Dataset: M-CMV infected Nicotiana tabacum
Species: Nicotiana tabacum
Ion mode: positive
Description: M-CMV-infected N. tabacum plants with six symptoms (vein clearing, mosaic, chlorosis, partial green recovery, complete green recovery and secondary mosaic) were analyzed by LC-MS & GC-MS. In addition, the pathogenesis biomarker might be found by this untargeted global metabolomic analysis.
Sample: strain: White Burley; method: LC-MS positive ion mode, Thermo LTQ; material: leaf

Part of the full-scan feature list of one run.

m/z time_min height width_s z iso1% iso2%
787.1 2.98 1.4e4 3 - - -
588.0 2.98 1.3e4 3 - - -
327.9 2.98 1.2e4 5 - - -
571.9 2.98 1.1e4 2 1 58 -
527.4 2.98 1.0e4 3 - - -
374.3 2.99 5.0e4 2 - - -
316.3 2.99 4.0e4 2 - - -
359.3 2.99 3.4e4 2 - - -
375.1 2.99 2.7e4 3 - - -
318.4 2.99 2.3e4 2 - - -
277.2 2.99 2.3e4 3 - - -
567.2 2.99 1.9e4 3 - - -
784.9 2.99 1.9e4 2 - - -
315.3 2.99 1.9e4 2 - - -
238.2 2.99 1.8e4 2 - - -
797.7 2.99 1.8e4 3 - - -
580.0 2.99 1.6e4 2 1 61 -
343.3 2.99 1.5e4 3 - - -
327.0 2.99 1.2e4 2 - - -
482.3 2.99 1.2e4 3 - - -
572.4 2.99 1.1e4 3 - - -
460.7 2.99 1.1e4 5 - - -
633.8 2.99 1.0e4 3 - - -
602.4 2.99 9.8e3 6 - - -
509.4 2.99 5.8e4 2 1 33 20
575.4 2.99 3.2e4 3 1 54 -
796.0 2.99 3.0e4 2 1 58 -
732.0 2.99 2.0e4 1 - - -
629.8 2.99 1.7e4 3 - - -
308.9 2.99 1.7e4 3 - - -
231.2 2.99 1.5e4 2 - - -
396.3 2.99 1.3e4 5 - - -
574.1 2.99 1.1e4 3 - - -
325.2 2.99 1.1e4 2 - - -
502.4 2.99 1.1e4 3 - - -
632.0 2.99 1.0e4 3 - - -
598.0 2.99 9.6e3 2 - - -
504.2 3.00 4.8e4 2 - - -
346.2 3.00 2.7e4 3 - - -
535.1 3.00 1.9e4 5 - - -
465.2 3.00 1.5e4 2 - - -
351.3 3.00 1.3e4 3 - - -
640.3 3.00 1.1e4 4 1 48 -
569.4 3.00 9.6e3 2 - - -
262.8 3.01 5.7e4 3 1 16 -
188.1 3.01 2.0e4 3 - - -
362.9 3.01 1.2e4 3 - - -
207.2 3.02 3.3e4 2 - - -
464.3 3.02 2.8e4 2 - - -
469.4 3.02 2.1e4 2 1 33 -
262.3 3.02 1.7e4 4 - - -
463.6 3.02 1.1e4 5 - - -
219.2 3.03 4.8e4 2 - - -
414.1 3.03 3.6e4 2 - - -
415.1 3.03 2.2e4 1 1 39 -
214.1 3.03 1.8e4 3 - - -
220.2 3.03 1.6e4 3 - - -
429.5 3.03 1.2e4 3 - - -
312.4 3.03 1.1e4 3 - - -
553.7 3.04 4.2e4 2 - - -
142.1 3.04 3.4e4 2 - - -
505.3 3.04 2.9e4 2 1 29 -
483.1 3.04 2.8e4 2 1 43 -
443.5 3.04 2.4e4 2 - - -
287.1 3.04 2.2e4 10 - - -
321.2 3.04 2.0e4 3 1 29 -
213.1 3.04 1.6e4 10 - - -
313.2 3.04 1.6e4 3 - - -
525.3 3.04 1.2e4 3 - - -
606.1 3.05 2.5e4 2 1 59 29
307.3 3.05 1.6e4 2 - - -
626.4 3.05 1.5e4 3 - - -
605.0 3.05 1.2e4 4 - - -
227.2 3.05 3.1e4 2 - - -
793.9 3.05 2.9e4 2 - - -
389.1 3.05 2.6e4 2 - - -
496.5 3.05 2.5e4 1 - - -
442.2 3.05 2.0e4 2 - - -
225.1 3.05 1.6e4 6 - - -
797.2 3.05 1.2e4 1 - - -
228.2 3.05 1.2e4 4 - - -
473.4 3.05 1.1e4 3 - - -
491.2 3.06 1.2e4 3 - - -
669.5 3.06 1.2e4 3 - - -
314.0 3.06 1.2e4 5 - - -
481.5 3.06 9.6e3 8 - - -
736.2 3.07 2.4e4 3 1 49 -
303.5 3.07 1.9e4 6 - - -
622.3 3.07 1.0e4 3 - - -
191.1 3.07 1.0e4 13 - - -
768.2 3.07 2.2e4 2 - - -
807.5 3.07 1.5e4 2 1 35 -
302.3 3.07 1.4e4 12 - - -
351.2 3.07 1.1e4 4 - - -
256.3 3.08 3.6e4 2 - - -
162.1 3.08 3.3e4 2 - - -
301.3 3.08 3.3e4 13 - - -
161.1 3.08 2.7e4 54 - - -
85.0 3.08 2.2e4 37 - - -
668.9 3.08 1.9e4 4 - - -
122.1 3.08 1.5e4 20 - - -
329.5 3.08 1.4e4 4 - - -
452.2 3.08 1.4e4 2 - - -
257.2 3.08 1.2e4 2 - - -
177.1 3.08 1.0e4 8 - - -
397.3 3.08 1.0e4 4 1 39 -
254.2 3.08 9.6e3 11 - - -
243.3 3.08 9.6e3 4 - - -
401.1 3.09 3.2e4 8 - - -
492.2 3.09 3.2e4 2 1 33 -
638.2 3.09 2.6e4 2 1 50 -
90.1 3.09 2.2e4 99 - - -
497.5 3.09 2.2e4 5 1 41 -
179.2 3.09 1.8e4 9 - - -
286.3 3.09 1.7e4 7 - - -
353.2 3.09 1.6e4 3 1 35 -
643.5 3.09 1.5e4 2 - - -
523.3 3.09 1.4e4 2 1 46 -
497.4 3.10 1.6e4 5 - - -
356.1 3.10 1.4e4 4 - - -
482.3 3.10 1.8e4 4 - - -
857.4 3.10 1.3e4 3 - - -
484.2 3.10 1.3e4 3 - - -
489.3 3.11 5.0e4 2 1 37 -
467.1 3.11 3.5e4 4 1 24 -
318.2 3.11 9.9e3 7 - - -
437.4 3.12 2.1e4 2 - - -
432.2 3.12 2.0e4 2 - - -
428.4 3.13 1.0e4 3 - - -
418.1 3.13 3.8e4 3 1 27 -
346.3 3.13 3.0e4 2 - - -
541.1 3.13 1.1e4 3 - - -
126.1 3.13 9.8e3 11 - - -
463.0 3.14 1.1e4 5 - - -
489.3 3.15 5.1e4 2 - - -
305.2 3.15 4.2e4 6 - - -
238.3 3.15 2.6e4 2 - - -
695.3 3.15 2.3e4 2 - - -
519.2 3.15 4.1e4 3 1 30 -
257.3 3.15 1.3e4 2 - - -
549.3 3.15 1.0e4 4 - - -
625.7 3.15 1.0e4 4 - - -
340.3 3.16 4.6e4 2 1 19 -
260.3 3.16 3.6e4 2 1 24 -
345.4 3.16 1.7e4 3 - - -
590.2 3.16 1.5e4 2 - - -
335.3 3.16 1.3e4 2 - - -
621.2 3.16 1.2e4 5 - - -
626.4 3.16 1.2e4 2 1 44 -
636.0 3.16 1.1e4 3 1 34 -
250.2 3.18 1.1e4 3 - - -
405.3 3.19 2.7e4 2 - - -
452.3 3.19 1.0e4 4 - - -
357.4 3.19 9.8e3 4 - - -
554.1 3.19 4.8e4 2 1 39 -
685.6 3.19 3.3e4 3 1 35 -
323.3 3.19 1.3e4 2 - - -
374.2 3.19 1.2e4 2 - - -
569.2 3.19 1.2e4 2 1 22 -
309.4 3.19 1.2e4 5 - - -
420.3 3.19 1.1e4 2 - - -
318.2 3.19 1.1e4 4 - - -
786.3 3.19 1.1e4 2 1 34 -
272.2 3.20 4.7e4 2 - - -
324.3 3.20 1.1e4 13 - - -
462.1 3.20 1.0e4 5 - - -
432.2 3.21 2.3e4 3 - - -
710.5 3.21 2.0e4 2 1 48 -
516.4 3.21 1.2e4 2 - - -
449.2 3.21 2.6e4 2 - - -
347.4 3.21 2.2e4 2 - - -
517.3 3.21 2.0e4 2 - - -
262.1 3.21 1.2e4 3 - - -
139.1 3.22 5.0e4 2 - - -
704.1 3.22 4.8e4 2 1 50 10
348.2 3.22 3.2e4 2 - - -
476.7 3.22 2.9e4 3 1 50 -
449.7 3.22 2.7e4 3 - - -
543.4 3.22 1.7e4 2 - - -
473.0 3.22 1.7e4 2 - - -
516.9 3.22 1.3e4 5 - - -
248.2 3.22 1.3e4 7 - - -
359.3 3.22 1.2e4 7 - - -
454.4 3.23 5.1e4 3 - - -
483.8 3.23 4.0e4 3 1 41 -
450.1 3.23 3.9e4 2 - - -
477.2 3.23 2.6e4 2 1 50 -
138.1 3.23 1.6e4 3 - - -
630.6 3.23 1.3e4 3 - - -
290.1 3.23 1.3e4 4 - - -
255.2 3.23 1.2e4 4 - - -
495.3 3.23 9.7e3 3 - - -
855.2 3.23 5.2e4 2 1 40 18
484.0 3.23 4.8e4 2 1 34 -
298.1 3.23 3.0e4 2 - - -
877.6 3.23 1.3e4 1 1 33 -
540.3 3.23 1.3e4 2 - - -
700.2 3.24 3.4e4 2 1 46 11
872.1 3.24 1.8e4 1 1 65 -
422.1 3.24 1.8e4 3 - - -
232.4 3.24 1.4e4 3 - - -
346.2 3.24 1.2e4 3 - - -
426.0 3.24 1.1e4 2 - - -
427.3 3.24 9.9e3 7 - - -
397.2 3.25 2.0e4 3 - - -
807.4 3.25 3.4e4 2 - - -
295.4 3.25 2.6e4 3 - - -
296.2 3.25 2.3e4 3 - - -
434.3 3.26 4.0e4 5 1 24 -
423.2 3.26 2.7e4 4 1 33 -
439.3 3.26 2.1e4 5 - - -
440.4 3.26 1.2e4 3 - - -
466.1 3.26 1.0e4 2 - - -
528.2 3.26 1.0e4 4 - - -
491.5 3.27 3.1e4 2 - - -
352.2 3.27 2.3e4 2 - - -
231.2 3.27 1.6e4 2 - - -
357.3 3.27 1.1e4 3 - - -
350.2 3.27 9.6e3 3 - - -
520.4 3.27 4.1e4 2 1 36 13
353.3 3.27 1.1e4 3 - - -
569.2 3.27 1.0e4 4 - - -
553.1 3.28 4.3e4 2 1 33 -
540.3 3.28 2.5e4 2 1 46 -
226.2 3.28 2.3e4 4 - - -
575.4 3.28 1.3e4 2 - - -
545.4 3.28 1.0e4 2 - - -
240.1 3.29 3.5e4 2 - - -
241.2 3.29 2.6e4 3 - - -
404.2 3.29 2.0e4 3 - - -
268.1 3.29 2.0e4 3 - - -
462.4 3.29 2.0e4 3 - - -
463.5 3.29 1.7e4 3 - - -
373.4 3.29 1.7e4 2 - - -
341.2 3.29 1.3e4 3 - - -
222.2 3.29 1.2e4 8 - - -
461.8 3.29 1.1e4 5 - - -
438.2 3.30 1.7e4 3 - - -
458.2 3.30 1.6e4 2 - - -
590.4 3.31 1.2e4 2 - - -
247.2 3.31 1.2e4 3 - - -
225.2 3.32 3.9e4 2 - - -
379.2 3.32 2.3e4 2 1 33 -
518.2 3.32 1.8e4 2 - - -
523.4 3.33 1.3e4 2 1 44 -
496.5 3.33 1.0e4 5 - - -
406.2 3.33 4.5e4 2 1 37 24
694.3 3.33 2.9e4 2 - - -
685.4 3.33 2.5e4 6 1 50 -
365.3 3.33 1.8e4 3 - - -
409.1 3.33 1.7e4 2 - - -
555.4 3.33 1.6e4 3 1 37 -
622.4 3.33 1.3e4 3 - - -
697.3 3.33 1.2e4 2 - - -
639.7 3.33 1.2e4 5 - - -
984.0 3.33 1.2e4 2 - - -
390.4 3.33 1.1e4 8 - - -
730.2 3.33 9.5e3 1 - - -
294.5 3.34 1.3e4 4 - - -
302.2 3.35 5.9e4 2 - - -
687.8 3.35 4.9e4 3 - - -
307.3 3.35 3.3e4 3 - - -
710.4 3.35 2.5e4 2 1 47 -
703.7 3.35 2.3e4 3 - - -
726.5 3.35 1.2e4 2 - - -
471.5 3.35 1.0e4 1 - - -
337.3 3.35 1.3e4 4 - - -
282.2 3.35 1.2e4 3 - - -
316.3 3.35 1.1e4 2 - - -
315.2 3.36 1.7e4 2 - - -
215.2 3.37 2.8e4 2 - - -
129.1 3.37 2.3e4 18 - - -
387.2 3.37 1.8e4 2 - - -
564.4 3.38 3.4e4 3 1 33 18
623.2 3.39 5.2e4 2 - - -
564.5 3.39 2.4e4 4 1 46 25
268.2 3.39 2.1e4 3 - - -
473.6 3.39 1.5e4 3 - - -
273.3 3.39 1.5e4 5 - - -
605.3 3.39 1.4e4 2 - - -
645.4 3.39 1.4e4 3 1 36 -
640.3 3.39 1.3e4 3 - - -
855.4 3.39 1.2e4 4 - - -
230.2 3.39 1.1e4 7 - - -
641.1 3.39 5.6e4 1 1 39 -
663.1 3.39 3.7e4 3 - - -
229.1 3.39 1.8e4 2 - - -
727.4 3.39 1.4e4 3 - - -
438.2 3.39 1.2e4 3 - - -
578.6 3.39 1.2e4 6 - - -
435.4 3.39 1.2e4 7 - - -
694.4 3.39 1.2e4 2 1 55 -
442.0 3.39 1.0e4 3 - - -
330.2 3.39 1.0e4 4 - - -
445.1 3.39 9.8e3 12 - - -
270.2 3.40 2.2e4 4 - - -
365.3 3.40 1.2e4 2 - - -
371.3 3.40 1.2e4 7 - - -
252.2 3.40 1.1e4 3 - - -
871.0 3.40 1.0e4 3 - - -
449.4 3.41 2.8e4 2 - - -
857.2 3.41 2.3e4 2 - - -
329.3 3.41 2.1e4 2 - - -
519.2 3.41 1.9e4 3 - - -
324.2 3.41 1.3e4 4 - - -
444.2 3.41 1.0e4 4 - - -
492.3 3.41 9.9e3 4 - - -
552.2 3.41 4.1e4 2 1 41 -
538.1 3.41 3.4e4 2 - - -
327.3 3.41 2.5e4 2 - - -
534.8 3.41 2.1e4 3 - - -
557.6 3.41 1.4e4 3 - - -
370.5 3.41 1.3e4 2 - - -
328.3 3.41 1.1e4 2 - - -
246.2 3.41 1.1e4 11 - - -
885.5 3.42 1.1e4 4 - - -
242.2 3.42 9.6e3 4 - - -
722.5 3.43 4.2e4 2 1 40 -
700.2 3.43 3.6e4 2 1 57 -
717.0 3.43 3.1e4 2 - - -
718.1 3.43 2.4e4 3 - - -
573.4 3.43 1.6e4 4 1 51 -
699.6 3.43 1.6e4 4 - - -
297.3 3.43 1.3e4 4 - - -
381.4 3.43 1.0e4 3 - - -
108.0 3.43 9.9e3 21 - - -
298.1 3.44 5.8e4 2 1 18 -
303.5 3.44 3.3e4 4 - - -
688.1 3.44 1.4e4 1 1 41 -
325.3 3.44 1.4e4 3 - - -
594.3 3.44 1.2e4 3 - - -
173.1 3.44 2.8e4 3 - - -
873.4 3.44 2.7e4 3 1 54 -
411.4 3.45 3.7e4 2 - - -
886.3 3.45 3.6e4 2 1 42 16
294.2 3.45 1.4e4 3 - - -
224.1 3.45 1.3e4 21 - - -
908.6 3.45 1.1e4 2 1 76 -
903.3 3.46 2.3e4 3 1 56 -
288.1 3.46 1.4e4 5 - - -
214.2 3.46 2.4e4 2 - - -
175.1 3.46 1.5e4 4 - - -
857.4 3.46 1.5e4 4 - - -
313.3 3.47 1.5e4 2 - - -
608.5 3.47 1.4e4 3 - - -
314.1 3.47 1.3e4 2 - - -
513.4 3.47 1.2e4 3 1 45 -
875.4 3.47 1.2e4 7 - - -
508.1 3.48 3.1e4 2 - - -
146.1 3.48 2.0e4 3 - - -
272.3 3.48 1.5e4 2 - - -
384.3 3.48 1.1e4 7 - - -
107.0 3.48 1.0e4 21 - - -
326.1 3.49 3.6e4 2 - - -
331.3 3.49 2.6e4 2 - - -
378.2 3.49 1.8e4 4 - - -
383.4 3.49 1.8e4 2 - - -
176.1 3.49 1.3e4 17 - - -
363.2 3.49 1.0e4 5 - - -
702.3 3.49 1.0e4 3 1 52 -
86.1 3.49 9.9e3 7 - - -
347.3 3.49 3.9e4 3 1 32 -
361.3 3.49 2.4e4 2 - - -
407.3 3.49 2.1e4 3 - - -
342.3 3.49 1.6e4 2 - - -
487.4 3.49 1.6e4 3 - - -
353.3 3.49 1.5e4 3 - - -
362.3 3.49 1.4e4 2 - - -
559.4 3.49 1.2e4 2 1 41 -
284.2 3.49 1.2e4 6 - - -
482.4 3.49 9.7e3 2 - - -
537.4 3.50 5.7e4 3 - - -
347.4 3.50 4.1e4 2 1 30 -
543.4 3.50 1.7e4 2 - - -
553.6 3.50 1.0e4 3 - - -
873.5 3.51 2.0e4 2 1 34 -
281.2 3.51 1.5e4 44 - - -
128.1 3.51 1.3e4 4 - - -
669.6 3.51 1.1e4 3 - - -
664.1 3.51 1.1e4 2 - - -
667.1 3.52 1.7e4 2 - - -
394.4 3.52 1.3e4 2 - - -
569.7 3.52 3.0e4 2 - - -
717.1 3.52 1.9e4 2 1 49 -
86.3 3.52 1.7e4 7 - - -
779.1 3.52 1.1e4 2 - - -
375.2 3.52 9.8e3 3 - - -
322.0 3.53 2.0e4 2 - - -
349.3 3.53 1.2e4 4 - - -
292.3 3.54 1.2e4 5 - - -
693.4 3.54 1.1e4 3 1 56 -
688.5 3.54 9.8e3 2 - - -
165.1 3.54 1.8e4 35 - - -
350.3 3.54 1.3e4 3 - - -
404.2 3.54 1.0e4 3 - - -
821.3 3.55 3.8e4 2 1 49 -
344.3 3.55 3.1e4 2 - - -
335.3 3.55 2.7e4 2 - - -
216.2 3.55 2.0e4 3 - - -
453.4 3.55 1.3e4 6 - - -
